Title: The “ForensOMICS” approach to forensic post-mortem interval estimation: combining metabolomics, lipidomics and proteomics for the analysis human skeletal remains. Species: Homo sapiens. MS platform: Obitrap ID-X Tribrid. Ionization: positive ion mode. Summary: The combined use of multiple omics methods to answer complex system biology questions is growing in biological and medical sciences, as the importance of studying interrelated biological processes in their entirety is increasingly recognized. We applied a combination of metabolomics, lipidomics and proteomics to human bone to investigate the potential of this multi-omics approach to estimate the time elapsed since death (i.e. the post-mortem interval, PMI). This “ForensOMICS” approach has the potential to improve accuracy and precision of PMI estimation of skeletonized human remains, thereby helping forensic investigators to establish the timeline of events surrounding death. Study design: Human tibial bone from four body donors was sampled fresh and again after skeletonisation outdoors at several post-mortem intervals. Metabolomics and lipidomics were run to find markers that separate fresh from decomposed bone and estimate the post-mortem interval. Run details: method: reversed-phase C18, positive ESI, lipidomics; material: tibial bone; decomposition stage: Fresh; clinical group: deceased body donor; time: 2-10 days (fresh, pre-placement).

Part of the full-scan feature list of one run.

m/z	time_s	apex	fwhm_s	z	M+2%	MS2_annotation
464.3742	269	3.7e6	11	1	-
673.5007	275	3.0e6	18	1	-
668.5464	275	5.2e6	20	1	-
696.5771	275	4.6e6	20	1	-
694.5619	279	3.2e6	9	-	-
812.6240	289	4.5e6	8	-	-
838.6394	291	6.3e6	10	1	-
994.7543	291	4.9e6	10	1	-
843.5922	291	4.3e6	10	1	-
840.6538	291	4.1e6	11	-	-
866.6707	291	3.8e6	6	1	28
978.7590	291	3.2e6	10	-	-
810.6086	291	3.1e6	10	-	-
1022.7858	291	2.9e6	5	1	-
675.5439	317	1.3e7	7	1	11	C37H75N2O6P [M+H]+
670.5614	321	2.9e6	11	1	-
701.5597	324	1.2e7	8	1	9	C39H78N2O6P+
696.5779	328	4.8e6	10	1	-
668.5467	328	4.4e6	11	1	-
654.5667	328	3.0e6	19	1	16
680.5827	333	3.8e6	12	-	-
431.3529	335	3.4e6	6	1	-	C28H47O3+
553.3903	341	6.6e6	6	1	9
531.4082	343	6.6e7	6	1	5	C30H59O5S+
576.4659	343	4.3e7	5	1	6	C32H66NO5S+
678.5671	346	6.3e6	8	1	-
689.5594	351	1.5e7	6	1	12
822.6449	354	6.8e6	13	1	-
652.5513	354	6.6e6	8	1	-
904.6915	354	3.2e6	3	1	-
1036.7704	354	3.1e6	3	1	-
678.5670	360	6.9e6	9	1	-
633.5088	360	4.1e6	9	1	11	C39H69O6+
719.5703	363	3.7e6	6	1	9	C39H79N2O7P [M+H]+
682.5981	363	3.2e6	9	1	-	C41H80NO6+
798.6446	372	5.1e6	8	1	14
848.6607	372	3.0e6	25	1	-
826.6745	372	2.8e6	9	1	-
670.5623	372	2.8e6	15	-	-
656.5820	376	3.6e6	8	1	12
654.5671	380	7.5e6	9	1	-	C39H76NO6+
850.6759	380	4.9e6	19	1	-
814.6399	380	3.1e6	8	1	-
994.7540	380	3.0e6	29	1	-
682.5979	382	4.3e6	6	-	-
706.5384	382	3.1e6	6	1	-	PC 30:0, C38H76NO8P [M+H]+
725.5572	385	1.9e7	5	1	10
703.5752	386	3.7e8	6	1	11
732.5538	390	1.3e7	6	1	10
798.6447	390	7.4e6	11	-	-
782.5696	390	4.9e6	5	1	14
680.5828	390	4.6e6	7	1	-
1124.8236	390	3.3e6	2	-	-
1168.8498	390	3.0e6	2	1	25
652.5514	390	3.0e6	9	-	-
799.6486	393	3.7e6	10	-	-
824.6605	394	1.3e7	10	1	-
729.5912	394	9.2e6	7	1	10	SM 36:2;O2, C41H81N2O6P [M+H]+
796.6297	394	5.1e6	15	1	-
934.7333	394	4.5e6	20	-	-
853.6951	394	2.8e6	11	-	-
976.7441	396	2.9e6	19	1	-
935.7370	396	2.8e6	16	-	-
1194.8178	396	2.8e6	6	1	36
852.6912	396	5.2e6	11	-	-
850.6762	399	5.1e6	14	1	-
658.5107	399	4.2e6	8	-	-
956.7747	399	2.8e6	11	1	-
800.0595	399	2.8e6	8	-	-
680.5829	401	5.4e6	7	1	-
557.4137	401	4.6e6	38	1	-
505.3907	401	3.7e6	14	1	-
594.4456	401	2.9e6	14	-	-
527.9050	401	2.8e6	18	-	-
758.5698	402	5.4e7	5	1	14	C42H81NO8P+
1080.7978	402	4.5e6	2	1	-
961.7509	402	4.0e6	24	-	-
1168.8500	402	3.8e6	2	1	-
983.7947	402	3.0e6	16	-	-
989.7835	402	3.0e6	10	-	-
970.7517	408	2.8e6	26	-	-
705.5910	409	3.5e7	5	1	10	C39H82N2O6P+
971.7551	409	2.9e6	15	-	-
536.5041	413	3.6e6	4	1	-	C34H65NO3 [M+H]+
535.4007	415	4.0e6	10	-	-
717.5913	417	1.7e7	4	1	12
536.1660	417	3.1e6	5	1	27
810.6813	417	3.1e6	7	1	-
782.6505	418	3.1e6	8	1	-
808.6661	423	4.4e6	12	1	-
836.6974	423	2.7e6	11	1	-
908.7179	429	1.2e7	8	1	-
981.7787	429	3.6e6	11	-	-
996.7690	429	3.1e6	10	1	-
952.7432	430	5.6e6	9	1	-
954.7579	430	5.1e6	9	1	-
979.7630	430	3.8e6	9	-	-
1012.8011	430	3.5e6	7	-	-
956.7733	430	3.2e6	8	-	-
911.7350	430	2.8e6	10	-	-
936.7484	431	1.7e7	8	1	-
962.7645	431	1.6e7	19	1	-
934.7337	431	1.4e7	14	1	-
964.7791	431	1.3e7	13	1	-
978.7595	431	6.7e6	9	-	-
980.7743	431	6.6e6	11	-	-
892.7228	431	5.1e6	12	1	-
910.7302	431	5.0e6	9	-	-
982.7888	431	4.4e6	10	-	-
972.7700	431	3.8e6	6	1	-
742.5750	431	3.7e6	6	-	-	PC O-34:3, C42H80NO7P [M+H]+
866.7069	431	3.3e6	9	1	-
882.7017	431	3.0e6	9	-	-
895.7399	431	2.9e6	8	-	-
968.7313	431	2.7e6	14	-	-
857.6003	432	4.1e6	9	-	-
939.6891	432	3.3e6	12	1	-
1006.7904	432	2.7e6	13	1	-
628.5513	433	5.2e6	6	1	-
656.5824	433	4.0e6	7	1	-
682.5985	439	5.8e6	9	1	23
654.5674	439	5.5e6	10	1	-
744.5897	439	5.2e6	6	1	-
880.1138	439	3.2e6	9	-	-
960.7496	441	8.2e6	19	-	-
988.7807	441	5.7e6	9	1	-
798.6450	441	4.9e6	10	1	20
734.5699	441	7.3e7	5	1	11
961.7520	444	5.5e6	19	-	-
890.7073	444	2.8e6	34	-	-
760.5852	446	1.4e8	5	1	12	C42H82NO8P [M+H]+
731.6067	446	7.5e7	5	1	12	C41H84N2O6P+
782.5672	446	5.3e6	5	1	18
753.5888	446	3.2e6	5	1	21
810.6009	447	4.4e6	6	1	14	PC 38:4, C46H84NO8P [M+H]+
757.6222	452	5.9e6	5	1	13	C43H86N2O6P+
945.7565	454	4.8e6	24	-	-
786.6010	458	2.5e7	6	1	17	PC 36:2, C44H84NO8P [M+H]+
944.7540	461	6.8e6	22	-	-
916.7233	461	3.5e6	18	1	-
538.5199	464	5.9e7	5	1	8	Cer 34:1;O2, C34H67NO3 [M+H]+
520.5094	464	4.7e7	5	1	6	C34H66NO2+
910.7337	464	9.1e6	16	1	-
560.5017	464	6.4e6	6	1	8
967.7989	464	3.8e6	25	-	-
854.6711	464	3.1e6	7	1	-
733.6226	466	6.3e6	6	1	12	SM 36:0;O2, C41H85N2O6P [M+H]+
610.1846	466	2.8e6	5	1	44
726.5883	468	5.2e6	7	1	-
608.5254	468	3.0e6	7	1	-
796.6295	468	3.8e6	16	1	-
718.5751	469	3.4e6	5	1	-	PC O-32:1, C40H80NO7P [M+H]+
822.6452	471	3.9e6	20	1	-
780.6350	471	3.0e6	7	-	-
752.6036	471	7.8e6	8	1	-
936.7496	473	2.7e7	17	1	-
941.7055	473	5.9e6	26	1	-
663.4545	476	2.3e8	6	1	11
680.4807	476	1.4e8	6	1	11
708.5120	476	1.4e8	7	1	12
685.4360	476	7.4e6	6	1	-
720.5905	476	6.0e6	6	1	19
810.6453	476	5.3e6	12	-	-
736.5434	476	4.9e6	8	1	16
773.5384	477	3.0e6	9	-	-
836.6606	478	5.2e6	15	-	-
634.5409	478	4.8e6	7	1	16
770.5506	478	3.7e6	37	-	-
860.6653	478	3.6e6	20	1	-
868.7221	478	2.8e6	21	-	-
746.6062	479	9.7e6	6	1	17
778.6194	479	3.3e6	12	1	-
736.6091	479	3.3e6	6	1	-
967.7209	480	7.7e6	16	1	-
962.7655	481	4.6e7	13	1	-
990.7966	481	1.7e7	10	1	-
925.7096	481	5.5e6	18	1	-
698.5572	481	3.6e6	6	1	30
826.6756	481	3.3e6	11	1	-
762.6244	481	3.6e6	11	1	-
798.6457	482	6.1e6	9	1	-
975.8047	483	7.5e6	16	-	-
772.6175	483	3.7e6	18	1	21
540.5354	483	3.3e6	5	1	-
724.5727	484	4.6e6	11	1	-
892.7229	486	5.7e6	22	1	-
862.6759	486	4.2e6	8	1	-
923.6941	487	2.7e6	20	1	-
946.7699	489	2.9e7	18	1	-
974.8009	489	1.1e7	16	-	-
951.7259	489	5.4e6	18	1	-
918.7388	490	1.3e7	24	1	-
912.7492	490	1.0e7	12	1	19
750.5880	492	4.1e6	6	1	-
710.5935	492	2.8e6	11	1	28
762.6010	492	9.4e6	5	1	15	PC 34:0, C42H84NO8P [M+H]+
768.6344	493	3.6e6	7	1	23
550.6290	493	2.9e6	5	-	-
811.6489	494	2.8e6	5	-	-
794.6502	495	5.2e6	15	1	-
752.6032	495	3.8e6	12	1	-
736.6093	495	3.1e6	14	1	-
788.6165	496	2.1e7	5	1	14	PC 36:1, C44H86NO8P [M+H]+
877.7294	497	3.0e6	24	-	-
759.6379	497	2.4e7	5	1	13	SM 38:1;O2, C43H87N2O6P [M+H]+
792.6350	498	3.2e6	6	-	-
944.7545	499	1.5e7	18	1	-
972.7853	499	6.8e6	19	1	-
890.7075	499	4.0e6	9	1	-
818.6505	499	3.7e6	13	1	-
949.7148	499	3.4e6	23	-	-
811.6689	500	3.3e7	6	1	15	C47H91N2O6P [M+H]+
966.7931	502	1.8e7	14	1	-
740.6040	502	5.8e6	6	1	-
728.6025	502	4.2e6	5	-	-
938.7652	502	3.5e7	10	1	-
992.8118	502	1.3e7	13	-	-
943.7229	502	6.7e6	10	-	-
916.7234	502	4.8e6	17	-	-
785.6534	503	1.9e7	6	1	14	C45H90N2O6P+
824.6610	503	1.1e7	5	-	-
964.7809	504	3.9e7	13	1	-
993.8156	504	7.4e6	12	-	-
766.6194	504	7.3e6	8	1	-
820.6657	504	3.9e6	22	-	-
928.7602	504	3.3e6	8	1	-
969.7374	504	8.3e6	12	1	-
917.7248	505	3.0e6	19	-	-
942.7384	508	4.1e6	7	-	-
728.6031	509	7.3e6	4	1	15
742.6194	509	3.2e6	4	1	-
949.7891	510	2.0e7	23	-	-
976.8159	510	9.6e6	15	1	-
726.6246	510	6.6e6	5	1	-
953.7420	510	5.6e6	31	1	-
865.6946	510	4.5e6	6	-	-
798.6450	510	2.9e6	15	-	-
754.6193	511	3.7e7	5	1	14
764.6399	511	1.2e7	5	1	-
809.6979	511	6.9e6	3	1	-
825.6643	511	5.9e6	6	-	-
781.6697	511	4.8e6	3	-	-
768.6342	511	4.7e6	8	1	-
792.6344	511	4.6e6	6	-	-
782.6461	512	8.9e6	10	1	11
759.5746	512	3.2e6	6	1	-
850.6759	513	6.3e6	6	1	-
752.6398	513	6.7e6	9	1	-
780.6350	514	3.8e7	10	1	-
808.6652	514	9.5e6	11	1	-
610.5408	514	8.9e6	10	1	-
853.7280	514	4.6e6	14	-	-
785.5903	514	3.7e6	8	1	-
807.6842	514	3.0e6	5	-	-
826.6759	515	5.8e6	7	1	18
566.5509	515	5.8e6	5	1	-	Cer 36:1;O2, C36H71NO3 [M+H]+
548.5406	516	3.3e6	6	1	-
716.6191	517	3.3e6	12	1	-	C45H82NO5+
636.5567	517	2.4e7	6	1	9	DG 36:3, C39H70O5 [M+NH4]+
799.6691	518	8.9e6	5	1	14
927.7257	518	6.5e6	22	1	-
934.7328	518	4.8e6	33	-	-
870.7358	518	3.8e6	6	1	-
948.7852	518	3.3e7	26	-	-
922.7692	518	3.2e7	22	1	-
920.7543	518	2.8e7	24	1	-
838.6764	518	1.6e7	7	1	28
879.7447	518	6.1e6	20	-	-
866.7056	518	5.6e6	16	1	-
925.7098	518	4.7e6	25	1	-
910.7315	518	4.4e6	21	-	-
852.6908	518	4.4e6	7	1	-
911.7342	518	4.2e6	28	-	-
1036.7711	518	3.9e6	6	-	-
712.5727	518	3.8e6	10	1	-
980.7742	518	3.5e6	27	1	-
776.6398	518	3.3e6	6	1	-
898.7626	518	3.1e6	8	1	-
869.7238	518	2.8e6	22	-	-
864.6920	519	8.5e6	8	1	-
806.6506	520	1.8e7	8	1	-	C48H88NO8+
896.7535	520	1.3e7	8	1	-
773.6536	520	5.6e6	5	1	17
834.6819	520	4.2e6	11	-	-
778.6553	520	3.3e6	7	1	-
901.7110	520	3.0e6	8	1	-
940.7805	522	2.4e7	12	1	19
764.6402	522	1.2e7	6	1	-
969.8148	522	4.8e6	12	1	-
809.6983	522	4.6e6	4	1	-
935.7353	522	3.2e6	39	-	-
835.7141	523	3.7e6	5	1	-
826.6765	525	5.2e6	5	1	32
947.7737	526	1.4e7	23	-	-
726.5883	526	1.2e7	5	1	27	C42H80NO8+
936.7486	526	1.1e7	22	1	-
968.8099	526	8.6e6	13	-	-
894.7380	526	8.2e6	34	1	-
974.8010	526	8.0e6	21	1	-
925.7886	526	7.3e6	22	-	-
994.8264	526	3.6e6	18	-	-
960.7492	526	3.6e6	32	1	-
1168.8501	526	3.5e6	6	-	-
738.5883	526	2.8e6	5	1	-	C43H80NO8+
796.6660	526	1.0e7	6	1	21
750.6247	526	3.0e6	11	1	-
752.6037	527	9.2e6	6	1	-
820.6664	529	1.1e7	6	1	-
754.6186	529	8.6e6	6	1	-
918.7388	529	1.1e7	21	1	-
846.6814	531	7.1e6	5	1	-
712.6089	532	2.8e6	6	1	-
738.6249	533	1.2e7	8	1	-
767.6584	533	3.2e6	11	-	-
764.6403	535	1.7e7	12	1	-	C46H86NO7+
822.6810	535	1.2e7	14	1	-
792.6702	535	8.4e6	14	1	-
766.6538	535	7.4e6	8	-	-
850.7113	535	7.3e6	17	1	-
825.6998	535	3.0e6	6	1	-
740.6378	536	3.4e6	7	1	-
821.6694	537	3.9e6	6	-	-
813.6846	538	8.4e7	7	1	15	C47H93N2O6P [M+H]+
835.6679	539	4.1e6	6	-	-
944.7544	540	1.1e7	18	1	-
848.6967	540	9.8e6	16	1	-	C51H94NO8+
787.6694	541	8.3e7	6	1	12
770.6496	541	1.0e7	5	1	17
855.7440	541	3.0e6	6	-	-
988.7801	542	2.8e6	63	-	-
756.6350	542	1.2e7	5	1	14
768.6351	543	1.4e7	6	1	-
790.6560	543	9.8e6	13	1	-
818.6866	543	4.5e6	12	1	-
754.6559	544	1.6e7	4	1	10
796.6648	544	9.6e6	6	1	-
874.7128	544	5.7e6	21	-	-
740.6401	544	4.0e6	4	1	-
782.6508	544	9.9e7	5	1	16
794.6504	544	1.7e7	6	1	-	C47H84O8 [M+NH4]+
876.7278	544	9.3e6	17	1	-
941.7838	544	7.7e6	18	-	-
811.6840	544	7.5e6	6	1	-
902.7437	544	7.4e6	22	1	-
881.7598	544	5.0e6	9	1	17
788.6089	544	4.6e6	6	1	-
940.7794	546	1.2e7	19	-	-
875.7157	546	3.6e6	20	-	-
898.7683	547	5.4e6	8	1	-
924.7850	548	4.5e7	15	1	19
930.7410	548	3.9e6	7	-	-
612.5565	548	6.9e6	6	1	-
929.7426	550	9.5e6	15	-	-
787.6059	551	7.5e6	5	-	-
603.5351	551	4.1e6	7	1	-	C39H71O4+
638.5723	552	2.9e7	5	1	11	DG 36:2, C39H72O5 [M+NH4]+
955.7576	552	8.3e6	15	1	-
808.6662	552	8.8e7	5	1	25
780.6714	552	1.6e7	6	1	-	C47H90NO7+
836.6968	552	1.2e7	6	1	16
813.6215	552	7.1e6	5	1	-
840.6914	552	3.8e6	6	1	-
869.7253	552	3.1e6	18	-	-
868.7224	554	4.8e6	11	-	-
968.8078	555	5.0e6	21	1	-
776.6404	555	3.6e6	5	1	-
938.7640	557	1.3e7	26	1	-
830.6870	557	3.5e6	10	1	-
950.8006	558	3.8e7	16	1	-
964.7799	558	1.4e7	27	1	-
978.8311	558	6.1e6	15	1	-
834.6817	558	3.5e6	15	-	-
754.6190	558	2.9e6	4	1	-
594.5823	559	3.3e6	5	1	-
646.6137	561	5.2e6	6	1	-	C42H80NO3+
801.6846	561	1.7e7	6	1	12
900.7283	561	3.6e6	23	-	-
942.7386	562	2.7e6	8	-	-
752.6402	562	4.9e6	12	-	-
824.6970	563	8.9e6	8	1	-
818.6868	563	7.9e6	12	1	-
620.5979	563	3.6e6	5	1	13	C40H77NO3 [M+H]+
778.6555	564	7.5e6	10	-	-
926.7438	564	3.3e6	12	-	-
806.6858	565	4.0e6	16	1	-
779.6590	565	3.4e6	10	-	-
954.7934	565	3.3e6	9	1	-
740.6404	566	3.5e6	9	1	-
804.6711	566	4.6e6	10	1	-
876.7284	570	3.5e7	12	-	-	C53H98NO8+
904.7586	570	3.5e7	17	1	-
792.6714	570	3.4e7	11	1	-	C48H90NO7+
766.6558	570	3.3e7	10	1	19
850.7124	570	2.4e7	12	1	-
878.7422	570	2.3e7	18	1	-
794.6850	570	1.7e7	10	1	-
820.7020	570	1.6e7	11	1	18
972.7846	570	6.4e6	32	1	-
909.7148	570	5.6e6	20	1	-
980.8121	570	5.5e6	15	1	-
